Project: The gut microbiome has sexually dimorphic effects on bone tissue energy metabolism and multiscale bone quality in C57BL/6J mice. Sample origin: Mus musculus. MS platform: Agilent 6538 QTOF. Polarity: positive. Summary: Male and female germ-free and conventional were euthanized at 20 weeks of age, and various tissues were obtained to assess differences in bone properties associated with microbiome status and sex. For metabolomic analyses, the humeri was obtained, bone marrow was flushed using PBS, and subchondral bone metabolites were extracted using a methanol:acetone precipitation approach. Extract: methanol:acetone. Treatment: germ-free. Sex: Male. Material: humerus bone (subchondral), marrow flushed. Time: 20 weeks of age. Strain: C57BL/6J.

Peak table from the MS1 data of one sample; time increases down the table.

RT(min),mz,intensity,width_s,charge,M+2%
11.50,140.915,1.5e3,26,-,-
11.50,226.152,1.2e3,10,-,-
11.50,100.074,9.4e2,29,-,-
11.52,108.077,3.0e3,45,-,-
11.52,126.957,2.7e3,34,-,-
11.52,116.928,1.2e3,19,-,-
11.54,214.141,1.2e3,12,-,-
11.54,110.974,1.1e3,25,-,-
11.54,1521.958,6.9e2,10,-,-
11.56,123.135,1.9e3,52,-,-
11.56,158.946,1.1e3,31,-,-
11.56,289.119,1.1e3,7,-,-
11.59,215.124,1.3e3,11,-,-
11.61,123.962,3.1e3,79,-,-
11.61,141.953,2.2e3,20,-,-
11.61,246.857,1.3e3,20,-,-
11.63,301.134,1.7e3,16,-,-
11.63,243.888,1.1e3,10,-,-
11.63,250.174,1.1e3,30,-,-
11.66,126.124,1.2e3,37,-,-
11.66,124.183,9.7e2,15,-,-
11.68,126.965,2.7e3,30,-,-
11.70,158.959,1.4e3,14,-,-
11.70,132.099,1.3e3,27,-,-
11.72,114.918,1.9e3,8,-,-
11.72,158.972,1.6e3,23,-,-
11.72,123.007,1.5e3,136,-,-
11.75,204.889,1.7e3,56,-,-
11.75,113.939,1.6e3,38,-,-
11.75,239.234,1.0e3,14,-,-
11.79,161.977,1.7e3,34,-,-
11.79,193.928,1.4e3,14,-,-
11.79,221.874,1.4e3,7,-,-
11.79,243.936,1.3e3,12,-,-
11.79,124.175,7.8e2,12,-,-
11.81,140.915,2.0e3,12,-,-
11.81,166.128,1.7e3,35,-,-
11.84,114.914,2.2e3,78,-,-
11.84,295.188,2.1e3,101,-,-
11.84,220.932,1.3e3,42,-,-
11.84,124.986,8.3e2,12,-,-
11.86,116.928,1.7e3,15,-,-
11.86,214.141,1.7e3,11,-,-
11.88,139.104,1.6e3,22,-,-
11.88,124.160,1.1e3,25,-,-
11.88,116.947,1.0e3,8,-,-
11.91,215.124,1.5e3,19,-,-
11.91,193.923,1.3e3,7,-,-
11.91,241.877,1.3e3,11,-,-
11.91,104.005,1.2e3,20,-,-
11.91,125.960,1.1e3,11,-,-
11.93,130.155,1.4e3,20,-,-
11.95,111.943,2.2e3,23,-,-
11.95,200.852,1.1e3,23,-,-
11.95,222.895,1.1e3,12,-,-
11.95,324.886,1.0e3,15,-,-
11.95,116.106,8.4e2,12,-,-
11.97,124.175,7.3e2,11,-,-
12.00,126.961,2.9e3,11,-,-
12.00,172.861,1.2e3,19,-,-
12.00,102.007,7.0e2,12,-,-
12.02,112.987,8.8e2,16,-,-
12.04,150.123,2.8e3,34,-,-
12.04,141.953,2.0e3,15,-,-
12.04,301.134,1.6e3,29,-,-
12.04,246.857,9.0e2,12,-,-
12.06,114.088,1.6e3,20,-,-
12.06,128.948,1.4e3,37,-,-
12.06,128.960,1.2e3,26,-,-
12.09,109.073,1.4e3,18,-,-
12.11,214.136,1.9e3,30,-,-
12.11,166.133,1.8e3,22,-,-
12.11,220.880,1.5e3,22,-,-
12.13,114.918,2.1e3,11,-,-
12.13,162.123,1.7e3,18,-,-
12.13,104.954,1.1e3,15,-,-
12.18,243.888,1.2e3,11,-,-
12.18,226.158,1.1e3,11,-,-
12.20,215.119,1.6e3,49,-,-
12.20,100.932,1.5e3,8,-,-
12.20,100.074,1.2e3,18,-,-
12.20,124.163,9.0e2,26,-,-
12.22,108.961,3.3e3,52,-,-
12.22,126.965,2.2e3,8,-,-
12.22,102.944,1.2e3,16,-,-
12.25,164.925,2.1e3,240,-,-
12.25,120.078,1.5e3,29,-,-
12.25,113.935,1.3e3,8,-,-
12.25,121.086,1.2e3,22,-,-
12.25,197.910,1.0e3,10,-,-
12.27,116.928,1.3e3,25,-,-
12.27,1521.950,9.1e2,29,-,-
12.29,132.003,1.3e3,7,-,-
12.29,141.933,1.1e3,18,-,-
12.34,166.128,1.7e3,7,-,-
12.34,100.928,1.5e3,11,-,-
12.34,128.960,1.1e3,20,-,-
12.36,114.918,1.7e3,8,-,-
12.36,158.959,1.6e3,104,-,-
12.36,132.099,1.3e3,37,-,-
12.36,381.291,1.2e3,60,-,-
12.36,239.234,1.0e3,22,-,-
12.36,193.972,9.9e2,8,-,-
12.40,120.964,2.3e3,11,-,-
12.43,100.932,1.8e3,27,-,-
12.43,123.139,1.7e3,8,-,-
12.43,100.939,1.3e3,14,-,-
12.43,161.101,1.1e3,10,-,-
12.43,109.099,8.6e2,11,-,-
12.45,110.056,1.1e3,18,-,-
12.47,125.960,1.1e3,23,-,-
12.50,108.080,3.1e3,14,-,-
12.50,148.906,1.7e3,84,-,-
12.50,102.940,1.4e3,25,-,-
12.50,158.946,9.6e2,11,-,-
12.52,142.945,1.2e3,8,-,-
12.54,164.929,1.4e3,11,-,-
12.54,193.928,1.4e3,37,-,-
12.54,220.880,1.2e3,15,-,-
12.54,110.974,9.3e2,14,-,-
12.56,193.991,1.4e3,8,-,-
12.59,133.924,1.5e3,19,-,-
12.59,289.119,1.2e3,11,-,-
12.59,297.164,1.1e3,25,-,-
12.59,319.219,9.8e2,8,-,-
12.59,323.221,8.4e2,8,-,-
12.61,113.939,1.6e3,31,-,-
12.61,262.918,1.5e3,33,-,-
12.61,128.948,1.2e3,8,-,-
12.63,141.957,2.4e3,46,-,-
12.63,174.143,2.1e3,29,-,-
12.63,126.124,1.7e3,65,-,-
12.63,301.140,1.2e3,7,-,-
12.65,100.953,7.1e3,22,-,-
12.65,102.007,8.6e2,16,-,-
12.68,110.941,2.0e3,45,-,-
12.68,101.990,1.5e3,542,-,-
12.68,100.074,1.2e3,20,-,-
12.68,200.857,1.0e3,5,-,-
12.70,214.136,1.7e3,45,-,-
12.70,132.063,1.4e3,19,-,-
12.70,132.075,1.3e3,15,-,-
12.70,158.976,1.1e3,7,-,-
12.70,265.881,8.5e2,11,-,-
12.75,123.135,1.6e3,22,-,-
12.75,240.839,8.5e2,12,-,-
12.75,267.113,8.0e2,12,-,-
12.77,162.123,1.5e3,19,-,-
12.77,590.522,1.2e3,11,-,-
12.77,124.012,1.0e3,11,-,-
12.79,256.902,1.4e3,30,-,-
12.81,108.077,2.7e3,40,-,-
12.81,110.945,1.5e3,18,-,-
12.81,125.960,8.8e2,19,-,-
12.81,172.093,8.4e2,12,-,-
12.81,124.163,8.4e2,14,-,-
12.84,150.123,2.3e3,23,-,-
12.84,161.977,1.5e3,45,-,-
12.84,294.896,1.0e3,11,-,-
12.86,132.003,2.8e3,30,-,-
12.88,131.999,3.4e3,30,-,-
12.88,110.056,1.3e3,10,-,-
12.88,324.886,1.1e3,15,-,-
12.88,246.857,9.4e2,8,-,-
12.90,123.966,1.9e3,7,-,-
12.93,108.961,2.8e3,19,-,-
12.93,244.915,1.3e3,8,-,-
12.93,213.886,1.2e3,31,-,-
12.93,215.124,1.2e3,7,-,-
12.95,132.099,1.4e3,22,-,-
12.95,289.119,1.2e3,12,-,-
12.97,104.104,1.2e3,27,-,-
13.00,123.139,1.5e3,20,-,-
13.00,262.918,1.0e3,38,-,-
13.00,132.899,8.5e2,11,-,-
13.02,607.931,1.9e3,7,-,-
13.04,126.965,2.1e3,10,-,-
13.04,1259.935,1.7e3,44,-,-
13.04,204.889,1.5e3,12,-,-
13.04,152.901,1.4e3,33,-,-
13.04,114.088,1.3e3,23,-,-
13.04,99.998,8.5e2,11,-,-
13.04,124.160,7.7e2,16,-,-
13.06,150.123,2.2e3,40,-,-
13.06,285.276,2.1e3,98,-,-
13.09,110.071,1.6e3,12,-,-
13.09,132.063,1.6e3,10,-,-
13.09,120.078,1.4e3,50,-,-
13.11,108.957,2.7e3,12,-,-
13.11,111.943,2.3e3,56,-,-
13.13,108.080,2.5e3,18,-,-
13.13,115.956,2.4e3,84,-,-
13.13,121.086,1.5e3,20,-,-
13.13,126.089,1.2e3,10,-,-
13.15,139.104,1.5e3,99,-,-
13.15,126.961,1.5e3,12,-,-
13.15,204.884,1.5e3,11,-,-
13.15,113.935,1.3e3,11,-,-
13.18,116.928,1.4e3,31,-,-
13.18,226.158,1.2e3,11,-,-
13.20,160.987,2.2e3,16,-,-
13.20,230.889,1.3e3,12,-,-
13.20,158.976,1.2e3,12,-,-
13.20,112.987,1.1e3,7,-,-
13.20,226.152,1.1e3,14,-,-
13.20,174.874,1.0e3,14,-,-
13.22,102.053,1.5e3,105,-,-
13.22,160.176,1.4e3,5,-,-
13.22,137.000,1.4e3,19,-,-
13.24,166.128,1.4e3,10,-,-
13.24,126.062,7.7e2,14,-,-
13.27,220.880,1.2e3,29,-,-
13.27,175.915,1.1e3,8,-,-
13.29,239.234,1.3e3,23,-,-
13.29,172.093,1.2e3,12,-,-
13.31,174.143,3.1e3,29,-,-
13.31,301.134,2.0e3,22,-,-
13.31,100.932,1.4e3,40,-,-
13.31,105.068,1.3e3,18,-,-
13.34,147.091,3.0e3,11,-,-
13.34,108.961,2.4e3,15,-,-
13.34,126.965,1.7e3,11,-,-
13.36,132.099,1.4e3,22,-,-
13.36,130.155,1.0e3,18,-,-
13.36,173.076,9.2e2,7,-,-
13.38,123.139,1.5e3,19,-,-
13.38,193.928,1.3e3,16,-,-
13.40,134.093,1.5e3,45,-,-
13.40,294.896,1.4e3,38,-,-
13.40,113.939,1.3e3,8,-,-
13.40,215.083,1.1e3,15,-,-
13.43,141.957,2.4e3,52,-,-
13.43,100.074,1.3e3,22,-,-
13.43,193.991,8.5e2,12,-,-
13.45,120.964,2.3e3,7,-,-
13.45,110.941,1.8e3,29,-,-
13.45,134.891,1.4e3,46,-,-
13.47,111.943,2.0e3,14,-,-
13.47,142.945,1.5e3,84,-,-
13.47,132.063,1.4e3,18,-,-
13.47,128.948,1.3e3,26,-,-
13.47,267.119,1.1e3,8,-,-
13.49,110.071,1.9e3,11,-,-
13.49,215.119,1.7e3,35,-,-
13.49,288.918,1.6e3,18,-,-
13.52,226.152,9.2e2,11,-,-
13.52,139.002,8.8e2,16,-,-
13.54,226.901,1.5e3,12,-,-
13.54,114.088,1.4e3,11,-,-
13.54,204.884,1.4e3,12,-,-
13.59,108.957,2.7e3,8,-,-
13.59,441.294,9.1e2,14,-,-
13.59,124.160,7.9e2,14,-,-
13.61,201.883,1.3e3,35,-,-
13.61,113.935,1.0e3,10,-,-
13.63,381.291,1.4e3,30,-,-
13.65,305.154,2.0e3,41,-,-
13.65,141.953,1.7e3,22,-,-
13.65,276.886,8.6e2,16,-,-
13.68,174.148,2.5e3,15,-,-
13.68,198.909,1.6e3,37,-,-
13.68,220.880,1.4e3,8,-,-
13.68,161.977,1.3e3,8,-,-
13.68,124.012,1.3e3,26,-,-
13.68,295.188,1.1e3,8,-,-
13.68,124.986,8.7e2,18,-,-
13.70,230.884,1.9e3,25,-,-
13.70,301.140,1.4e3,26,-,-
13.70,109.073,1.3e3,27,-,-
13.70,126.062,1.3e3,12,-,-
13.72,175.915,1.4e3,25,-,-
13.72,126.997,1.4e3,82,-,-
13.72,241.877,1.1e3,15,-,-
13.72,289.119,1.1e3,8,-,-
13.72,141.933,9.7e2,10,-,-
13.74,137.000,1.9e3,18,-,-
13.74,132.063,1.7e3,67,-,-
13.74,262.918,1.4e3,12,-,-
13.74,110.056,1.3e3,11,-,-
13.77,111.943,1.7e3,52,-,-
13.77,116.973,1.2e3,12,-,-
13.81,162.123,1.1e3,16,-,-
13.84,158.976,1.6e3,22,-,-
13.84,305.239,1.1e3,11,-,-
13.84,267.119,1.0e3,8,-,-
13.86,110.945,2.0e3,19,-,-
13.86,123.135,1.5e3,25,-,-
13.86,236.851,1.2e3,15,-,-
13.90,100.953,6.0e3,12,-,-
13.90,114.914,1.8e3,16,-,-
13.90,102.940,1.3e3,16,-,-
13.90,166.128,1.1e3,20,-,-
13.90,123.154,8.6e2,26,-,-
13.93,218.915,1.2e3,25,-,-
13.95,120.078,1.9e3,50,-,-
13.95,220.932,1.5e3,52,-,-
13.95,132.099,1.4e3,19,-,-
13.95,319.219,8.9e2,10,-,-
13.97,164.929,1.9e3,16,-,-
13.97,139.002,1.0e3,12,-,-
13.99,161.977,1.3e3,15,-,-
13.99,152.901,1.2e3,19,-,-
14.02,245.095,1.6e3,78,-,-
14.02,288.918,1.3e3,67,-,-
14.02,226.901,1.1e3,5,-,-
14.04,123.962,3.2e3,25,-,-
14.04,138.994,1.2e3,20,-,-
14.04,204.889,1.2e3,8,-,-
14.06,262.918,1.1e3,18,-,-
14.11,214.141,1.8e3,11,-,-
14.11,123.139,1.3e3,23,-,-
14.11,305.154,1.3e3,10,-,-
14.11,100.074,1.1e3,12,-,-
14.15,102.944,1.5e3,18,-,-
14.15,110.974,1.2e3,11,-,-
14.15,258.247,9.0e2,12,-,-
14.18,123.966,2.1e3,25,-,-
14.18,139.104,1.7e3,11,-,-
14.18,158.959,1.4e3,67,-,-
14.18,193.972,1.4e3,15,-,-
14.18,158.972,1.2e3,10,-,-
14.18,132.075,1.1e3,26,-,-
14.18,319.219,6.7e2,14,-,-
14.20,301.134,1.3e3,49,-,-
14.20,134.891,1.3e3,23,-,-
14.20,116.973,1.1e3,14,-,-
14.22,174.143,3.1e3,15,-,-
14.22,220.880,1.3e3,7,-,-
14.22,114.088,1.2e3,15,-,-
14.22,123.007,8.4e2,35,-,-
14.24,126.961,1.5e3,14,-,-
14.24,305.239,1.2e3,15,-,-
14.24,1521.958,1.1e3,102,-,-
14.24,200.950,8.6e2,15,-,-
14.27,108.080,2.4e3,11,-,-
14.27,126.965,2.1e3,29,-,-
14.27,239.234,1.4e3,60,-,-
14.27,105.940,1.4e3,41,-,-
14.27,256.902,1.0e3,10,-,-
14.29,142.945,1.7e3,29,-,-
14.29,115.975,1.5e3,53,-,-
14.33,120.964,1.9e3,11,-,-
14.33,148.110,1.7e3,151,-,-
14.33,214.136,1.6e3,61,-,-
14.33,240.953,1.5e3,16,-,-
14.33,121.964,1.0e3,15,-,-
14.33,161.101,9.0e2,8,-,-
14.38,110.941,1.6e3,29,-,-
14.38,110.067,1.6e3,22,-,-
14.45,164.925,2.0e3,106,-,-
14.45,175.915,9.9e2,11,-,-
14.45,324.886,8.5e2,19,-,-
14.47,161.977,1.4e3,14,-,-
14.47,256.902,1.1e3,7,-,-
14.47,121.086,1.1e3,11,-,-
14.49,301.140,1.7e3,19,-,-
14.49,295.188,1.2e3,45,-,-
14.49,110.945,1.2e3,12,-,-
14.49,104.104,1.2e3,34,-,-
14.49,128.948,9.5e2,8,-,-
14.52,136.061,2.2e3,16,-,-
14.52,137.000,2.1e3,20,-,-
14.52,105.940,1.1e3,15,-,-
14.54,108.961,2.5e3,84,-,-
14.54,381.291,1.4e3,44,-,-
14.56,198.909,1.2e3,34,-,-
14.58,285.276,2.5e3,117,-,-
14.58,158.976,1.6e3,23,-,-
14.58,240.958,1.1e3,12,-,-
14.58,138.961,9.3e2,12,-,-
14.61,243.936,1.6e3,22,-,-
14.63,114.955,1.6e3,59,-,-
14.63,111.940,1.6e3,16,-,-
14.63,123.007,9.6e2,23,-,-
14.65,100.932,1.7e3,33,-,-
14.65,289.119,1.1e3,19,-,-
14.68,136.996,1.8e3,33,-,-
14.68,215.083,1.0e3,14,-,-
14.68,100.074,7.8e2,10,-,-
14.72,120.078,1.4e3,71,-,-
14.72,204.889,1.3e3,10,-,-
14.72,218.915,1.2e3,38,-,-
14.74,111.943,1.6e3,20,-,-
14.74,139.002,1.4e3,22,-,-
14.74,106.062,1.1e3,74,-,-
14.77,150.127,2.0e3,11,-,-
14.77,319.219,1.1e3,26,-,-
14.77,104.104,8.5e2,11,-,-
14.79,166.133,1.4e3,11,-,-
14.81,113.939,1.3e3,14,-,-
14.83,132.099,1.4e3,20,-,-
14.83,116.973,1.4e3,50,-,-
14.83,126.089,1.1e3,15,-,-
14.86,137.000,1.9e3,34,-,-
14.86,105.940,1.5e3,14,-,-
14.86,158.976,1.2e3,10,-,-
14.86,297.164,1.1e3,19,-,-
14.86,109.987,1.0e3,44,-,-
14.86,204.884,9.6e2,15,-,-
14.86,110.056,9.3e2,10,-,-
